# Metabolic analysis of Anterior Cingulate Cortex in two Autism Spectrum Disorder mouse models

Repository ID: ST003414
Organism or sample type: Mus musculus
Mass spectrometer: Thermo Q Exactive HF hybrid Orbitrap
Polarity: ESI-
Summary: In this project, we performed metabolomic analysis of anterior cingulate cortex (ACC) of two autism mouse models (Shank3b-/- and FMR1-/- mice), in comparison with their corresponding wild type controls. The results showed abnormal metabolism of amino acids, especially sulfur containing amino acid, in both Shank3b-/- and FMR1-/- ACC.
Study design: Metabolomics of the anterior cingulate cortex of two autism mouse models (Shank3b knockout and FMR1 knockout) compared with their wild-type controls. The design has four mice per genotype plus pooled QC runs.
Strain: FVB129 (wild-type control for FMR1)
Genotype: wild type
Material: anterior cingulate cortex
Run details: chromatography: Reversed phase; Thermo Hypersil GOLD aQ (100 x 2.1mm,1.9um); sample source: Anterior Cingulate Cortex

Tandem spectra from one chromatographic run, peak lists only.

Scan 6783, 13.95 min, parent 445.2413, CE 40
445.2410:100 310.5105:9 302.2912:15 209.2749:9 131.5719:8 115.2144:9 101.1556:8 88.5249:7

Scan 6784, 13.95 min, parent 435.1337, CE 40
435.1318:100 396.9030:20 302.3099:46 237.8696:36 184.2001:19 123.1579:20 63.9123:21 60.9814:19

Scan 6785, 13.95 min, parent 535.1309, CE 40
535.1310:45 302.3005:40 213.1874:39 142.9253:100 70.0492:23

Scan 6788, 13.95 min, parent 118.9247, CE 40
118.9246:100 101.9243:3 99.9259:2

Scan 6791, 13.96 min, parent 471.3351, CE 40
471.3367:57 429.3158:5 423.6616:5 381.1600:39 363.1496:15 282.2233:100 226.9873:42 210.9562:16 208.9763:25 142.9243:5 119.1501:5

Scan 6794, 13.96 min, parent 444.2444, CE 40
444.2442:100 424.4555:9 415.3753:9 381.4423:9 302.2893:18 161.9616:11 80.9723:8

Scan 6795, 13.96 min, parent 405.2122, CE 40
405.2138:100 323.1904:38 303.1790:34 302.2961:77 289.7187:34 259.7916:34 141.0728:34

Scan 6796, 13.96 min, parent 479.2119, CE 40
479.2114:100 420.2278:13 302.3040:39 278.9865:15 250.2367:14 234.9878:16 129.9136:13 116.9287:16

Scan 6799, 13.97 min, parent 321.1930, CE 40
321.1928:100 305.1617:7 304.1841:2 303.1824:43 287.1513:6 152.9685:4 150.9894:9 149.0100:2 136.9737:2 134.9945:4 94.9809:9 93.0015:2 76.9703:46 74.9910:4

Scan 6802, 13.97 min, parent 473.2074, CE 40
302.2984:100 228.9273:35 168.9628:32 101.1385:24 80.9668:22 73.0746:23

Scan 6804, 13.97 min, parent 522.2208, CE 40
504.2092:100 302.2990:43 141.9258:37 53.0598:31

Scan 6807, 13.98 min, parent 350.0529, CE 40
302.2870:100 230.9468:46 218.0317:55 112.9578:43 79.9811:46 63.0698:48

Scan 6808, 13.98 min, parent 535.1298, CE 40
472.0281:44 397.0062:46 354.2339:48 142.9253:100

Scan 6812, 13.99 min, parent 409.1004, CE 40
409.0995:11 329.1440:7 180.8909:74 116.9289:100 115.9211:64 100.9340:5 99.9262:5 97.9318:4 59.0140:5

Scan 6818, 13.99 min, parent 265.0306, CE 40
265.0303:26 247.0215:5 221.0240:21 134.0080:5 133.0095:100 131.0141:22 96.9602:18 96.0358:4 80.9747:5

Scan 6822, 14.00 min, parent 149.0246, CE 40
68.3591:100

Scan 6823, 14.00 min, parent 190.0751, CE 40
158.0490:97 108.9970:100 85.0907:84 73.0780:79 59.0140:68 58.9950:97

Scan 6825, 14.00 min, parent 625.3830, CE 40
625.3781:19 542.5035:5 381.1595:100 365.1274:10 363.1488:39 302.2838:19 214.8368:4 212.1103:5 122.1027:4 80.9726:5

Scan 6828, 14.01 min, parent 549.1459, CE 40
549.1433:53 400.3993:27 354.1006:24 304.1830:50 303.1820:35 302.2939:83 142.9252:100 129.9110:22 72.0045:23

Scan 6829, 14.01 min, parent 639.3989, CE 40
639.3976:29 395.1769:100 363.1501:42 342.7502:18 302.2894:39 215.8615:18 136.1417:20 89.1146:17

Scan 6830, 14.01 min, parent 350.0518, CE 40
347.7226:55 218.0306:100 125.9892:61

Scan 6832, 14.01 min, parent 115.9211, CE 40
115.9210:100 99.9261:40

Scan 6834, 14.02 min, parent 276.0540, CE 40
276.0551:46 236.7590:12 232.0469:25 145.0294:38 144.0334:31 131.0140:100 130.0175:80 104.9601:10

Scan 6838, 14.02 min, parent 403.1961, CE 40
403.1969:24 321.1924:100 303.1829:38 302.3055:18 302.2710:18 240.0125:11 159.0446:15 76.9706:25

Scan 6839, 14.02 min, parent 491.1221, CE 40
491.1218:100 429.7332:37 358.2286:28 313.1609:30 302.3091:58 302.2741:32 105.0425:26 85.0460:28 51.9892:28

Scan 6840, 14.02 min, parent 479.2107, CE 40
479.2082:100 435.1429:17 116.9284:36

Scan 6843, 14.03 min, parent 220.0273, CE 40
220.0272:100 145.0611:1 143.9258:3 89.0026:7 88.0061:6 87.0063:2

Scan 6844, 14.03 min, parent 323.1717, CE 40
323.1723:56 305.1573:100 303.1821:6 289.1498:5 287.1513:16 183.0132:5 152.9859:6 152.9685:14 136.9734:5 94.9809:4 78.9671:16 77.9698:5 76.9703:28 74.9910:6

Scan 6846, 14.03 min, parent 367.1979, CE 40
313.1700:50 302.2892:100 234.0231:43 149.1428:46 118.9184:37

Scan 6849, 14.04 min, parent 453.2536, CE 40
393.2348:28 325.0507:22 302.2857:53 294.1145:24 285.8511:22 226.2502:21 208.9658:22 183.0663:27 180.8913:29 116.9291:77 115.9211:35 61.0274:21 59.0140:100

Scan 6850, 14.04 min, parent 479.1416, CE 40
479.1434:100 467.1888:50 435.1335:54 198.8417:45 129.9244:51 116.9292:89

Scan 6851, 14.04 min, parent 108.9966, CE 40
108.9967:35 94.9810:24 90.9861:9 76.9703:100 60.9754:6

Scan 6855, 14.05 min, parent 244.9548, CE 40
244.9551:46 143.9256:7 142.9254:100

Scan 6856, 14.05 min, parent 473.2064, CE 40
427.4389:36 383.1584:46 322.8979:44 302.3007:100 228.9307:80 70.9353:39

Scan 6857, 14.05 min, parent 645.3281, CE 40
645.3233:19 311.1693:100 246.3794:5 183.0123:29 82.1977:5 69.3062:4

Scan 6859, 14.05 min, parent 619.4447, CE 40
322.0598:21 302.2846:30 297.2428:100 217.1859:17 209.2313:26 133.0210:19 73.0926:19

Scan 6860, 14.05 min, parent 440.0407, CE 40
440.0382:41 311.1691:100 307.6962:11 302.2980:22 206.9819:10 183.0123:46 60.0157:10

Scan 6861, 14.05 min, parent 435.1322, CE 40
435.1343:97 405.1173:23 302.2925:100 265.9384:34 248.0811:22 237.8701:49 74.8971:23

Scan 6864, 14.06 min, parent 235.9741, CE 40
235.9742:4 191.9845:7 59.0140:100

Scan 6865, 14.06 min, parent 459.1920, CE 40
399.1700:34 358.7164:9 356.7112:10 302.2853:10 270.9216:8 214.9143:19 205.0302:8 154.9480:100 79.0847:8 61.9838:11 54.8925:9

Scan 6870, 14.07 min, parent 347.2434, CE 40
302.3040:42 302.2667:30 226.9966:21 155.8990:19 99.9262:100 79.8833:20 60.0411:20 59.0140:45

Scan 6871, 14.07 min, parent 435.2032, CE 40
435.2021:100 405.1217:35 353.2009:79 267.2860:26 240.8304:26 233.9126:31 96.9603:40 94.8712:24 84.8868:24

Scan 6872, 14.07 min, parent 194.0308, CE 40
172.9595:56 146.1091:57 132.0140:50 131.0143:100 130.0181:88 121.1279:64 98.9972:54

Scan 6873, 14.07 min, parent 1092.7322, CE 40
311.1693:100 183.0129:22 167.1946:4 91.9934:5

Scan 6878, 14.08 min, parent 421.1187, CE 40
421.1187:100 406.0924:5 302.2851:14 261.9433:9 253.8377:4 251.9223:23 237.8707:19 236.8627:10 234.9193:12 233.9120:15 177.9036:6 177.0179:6 99.9260:7 80.9657:4

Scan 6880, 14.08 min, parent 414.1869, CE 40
414.1873:24 382.1643:5 375.3674:5 323.1899:4 302.3129:5 302.2787:8 232.1134:5 210.0377:5 186.9749:9 169.9634:53 168.9634:100 155.9472:12 154.9478:26

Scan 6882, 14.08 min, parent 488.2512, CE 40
488.2508:100 379.8510:18 357.2281:23 356.2303:33 311.1696:43 302.3017:24 131.0142:44 130.0178:43

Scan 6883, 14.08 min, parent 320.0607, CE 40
303.1819:93 302.2978:35 239.2278:12 150.9893:15 94.9812:17 84.9913:12 80.9669:11 76.9703:100

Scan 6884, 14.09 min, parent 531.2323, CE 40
513.2463:100 506.5579:83 366.0557:79 61.9562:67

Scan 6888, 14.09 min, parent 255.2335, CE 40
255.2337:100 117.0953:1

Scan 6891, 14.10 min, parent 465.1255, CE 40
465.1245:100 447.2376:18 421.1174:62 311.1714:15 302.2882:31 251.9222:23 237.8712:14 130.9450:18 116.9287:80 115.9214:34 99.9260:14 59.0138:18

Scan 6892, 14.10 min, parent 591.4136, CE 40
539.3207:48 269.2134:100 239.9973:43 225.2246:56 107.0435:41 98.8601:42 51.9723:43

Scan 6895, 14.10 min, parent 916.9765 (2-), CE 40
1543.8329:25 1537.4459:21 916.9767:100 891.8978:21 290.0887:47

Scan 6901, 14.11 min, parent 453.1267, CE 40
453.1244:4 373.1675:6 180.8908:80 116.9289:100 115.9210:65 100.9339:4 99.9261:4 59.0140:8

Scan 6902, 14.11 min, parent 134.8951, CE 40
134.8950:100 120.9774:1 99.9261:5 78.9807:1

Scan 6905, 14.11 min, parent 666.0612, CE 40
666.0609:100 426.8182:9 302.3035:19 300.1314:9 292.6971:9 231.8925:8 184.0420:18 179.9720:8 144.9050:9 136.0260:8 129.9241:10 99.9265:16 67.9520:8 66.0197:8

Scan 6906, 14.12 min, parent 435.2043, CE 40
435.2047:48 405.1243:18 353.2014:100 275.8825:9 265.9406:11 243.9476:9 237.8702:20 203.0035:11 162.8564:10 149.1510:9 99.9260:9 97.0495:9 96.9607:38

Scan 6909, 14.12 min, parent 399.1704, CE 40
399.1704:11 381.1599:4 172.9581:7 154.9478:100

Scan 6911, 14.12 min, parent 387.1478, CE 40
387.1485:52 343.1413:38 302.3080:5 177.9041:9 174.9525:5 116.9289:100 115.9210:7 99.9263:9

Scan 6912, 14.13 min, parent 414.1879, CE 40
414.1883:24 382.1640:10 324.8751:4 302.2824:7 186.9744:7 169.9632:54 168.9632:100 155.9480:14 154.9477:21 112.9749:4

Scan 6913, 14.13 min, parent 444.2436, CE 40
444.2442:100 408.0599:6 360.9007:7 302.3083:7 302.2773:8 185.7984:7 97.9212:6 89.9549:5

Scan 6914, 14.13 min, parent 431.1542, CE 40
431.1550:42 387.1496:36 343.1385:25 302.3127:23 302.2804:19 278.9639:14 248.8132:18 160.9357:100 142.9248:69 116.9292:100 73.0777:14 61.9567:15 50.9403:13

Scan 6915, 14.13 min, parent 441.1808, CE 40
381.1609:41 378.6609:25 312.1733:29 311.1657:21 276.0050:20 196.9958:25 154.9487:18 96.9604:100 59.9527:17

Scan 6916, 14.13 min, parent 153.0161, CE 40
153.0163:23 133.0096:100 118.3635:5 73.0780:6 55.3187:5

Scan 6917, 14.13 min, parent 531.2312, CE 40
513.2496:100 274.1194:69 80.9243:79

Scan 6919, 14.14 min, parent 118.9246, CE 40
118.9246:100 101.9310:1 101.9246:3 99.9261:2

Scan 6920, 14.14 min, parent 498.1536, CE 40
498.1547:14 456.1407:100 438.1361:67 414.1291:23 412.1532:19 396.1234:14 345.0199:13 302.2908:25 180.8906:20 117.9293:20 116.9287:50 116.9210:12 115.9211:24 99.9343:12

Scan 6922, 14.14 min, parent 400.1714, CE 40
400.1711:13 382.1620:5 173.9574:3 172.9581:9 155.9475:52 154.9479:100 98.9561:5 59.0140:3

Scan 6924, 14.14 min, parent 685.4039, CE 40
625.3825:69 381.1601:100 363.1474:39 337.8728:15 302.2934:21 112.8807:12 83.0037:13 60.9624:13

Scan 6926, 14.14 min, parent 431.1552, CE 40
431.1535:51 343.1395:31 302.2780:27 259.7995:18 160.9358:84 142.9254:66 116.9287:100

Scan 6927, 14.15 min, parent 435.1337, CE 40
435.1327:100 353.2007:32 307.8987:21 302.2738:36 265.9370:25 238.8793:22 237.8707:29 231.2001:23 158.1827:22

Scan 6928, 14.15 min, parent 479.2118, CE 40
479.2104:100 435.1324:16 397.2277:56 380.1672:13 357.8550:16 302.8008:14 261.9676:14 230.0763:14 222.1658:13 123.9287:13 116.9290:34 96.9605:24 62.0641:12

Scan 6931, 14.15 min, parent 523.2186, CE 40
505.2076:100 302.2912:57 116.9286:52 62.0472:25

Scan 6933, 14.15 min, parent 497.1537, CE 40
497.1484:5 437.1336:20 417.1929:4 252.9824:5 241.8856:4 239.9066:5 180.8910:78 116.9289:100 115.9210:56 100.9341:5

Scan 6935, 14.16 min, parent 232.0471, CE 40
232.0471:100 209.0114:7 144.9238:6 143.9249:30 142.9254:21 115.0835:5 59.0140:10

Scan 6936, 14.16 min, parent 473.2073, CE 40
302.2942:100 228.9294:72 69.9530:38

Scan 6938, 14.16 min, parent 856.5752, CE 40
752.8911:81 432.0920:77 302.2991:95 223.9186:67 172.9615:73 142.8875:73 78.9593:100

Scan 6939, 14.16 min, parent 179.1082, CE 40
179.1080:100 128.5481:6 114.3923:8 114.1830:7 107.5835:7 103.7858:7 82.7249:7

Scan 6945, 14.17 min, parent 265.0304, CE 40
265.0331:28 247.0217:12 221.0258:21 190.8916:6 142.9254:8 133.0095:100 132.8681:6 131.0146:25 96.9610:23 59.0145:6 57.9963:7

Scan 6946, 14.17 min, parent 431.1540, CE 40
431.1556:45 387.1493:23 347.3593:13 302.2795:20 187.9726:18 167.8326:13 160.9360:83 142.9251:89 116.9288:100 60.0160:13 54.0311:14

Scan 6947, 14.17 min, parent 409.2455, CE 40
377.0283:14 354.3316:15 302.3161:20 302.2755:40 182.9975:58 96.9602:23 59.0141:100

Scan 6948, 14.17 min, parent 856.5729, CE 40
704.0992:44 334.8641:46 327.7482:41 302.3132:100 302.2733:84 270.2875:47 255.2328:50 75.0426:48 72.9239:38 69.9951:37

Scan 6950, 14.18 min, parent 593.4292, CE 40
363.2472:91 114.4441:85 96.5912:88 80.9735:100 70.1011:79

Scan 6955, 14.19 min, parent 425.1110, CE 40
425.1102:100 419.6895:4 361.1481:24 345.1098:3 339.1630:3 325.1857:3 302.2739:3 239.0741:3 232.9918:5 218.9759:7 197.0281:4 183.0126:13 115.9210:6 99.9262:61

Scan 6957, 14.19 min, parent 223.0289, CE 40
223.0293:100 206.9984:5 149.0102:12 131.1592:2 93.0018:6 89.0025:3 74.9910:16

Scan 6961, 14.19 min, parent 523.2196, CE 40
505.2112:100 441.2506:64 410.8619:21 371.3189:23 325.6830:23 206.1868:21 116.9291:39 96.9603:33 79.0417:18

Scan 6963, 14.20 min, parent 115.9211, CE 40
115.9210:100 99.9261:40

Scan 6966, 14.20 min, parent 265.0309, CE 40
265.0319:33 254.7335:6 221.0240:31 142.9257:6 133.0098:100 131.0139:17 122.8813:7 112.1427:6 96.9602:17 59.0140:6

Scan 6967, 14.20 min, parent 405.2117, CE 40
405.2088:100 323.1907:41 316.6909:29 302.2747:64 158.1227:30 144.1447:31 104.8979:30 80.9714:32

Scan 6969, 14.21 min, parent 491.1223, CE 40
491.1203:100 302.2895:56 277.9195:25 272.8320:24 251.2214:27 229.8579:21 140.8513:23 93.0751:20 63.9348:19 62.0778:20

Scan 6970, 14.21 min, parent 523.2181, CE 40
505.2081:100 477.3802:23 441.2520:74 434.8478:27 409.2068:26 391.1965:28 302.2792:73 296.8206:26 246.7429:26 186.9904:24 149.1506:24 116.9290:40 96.9605:36
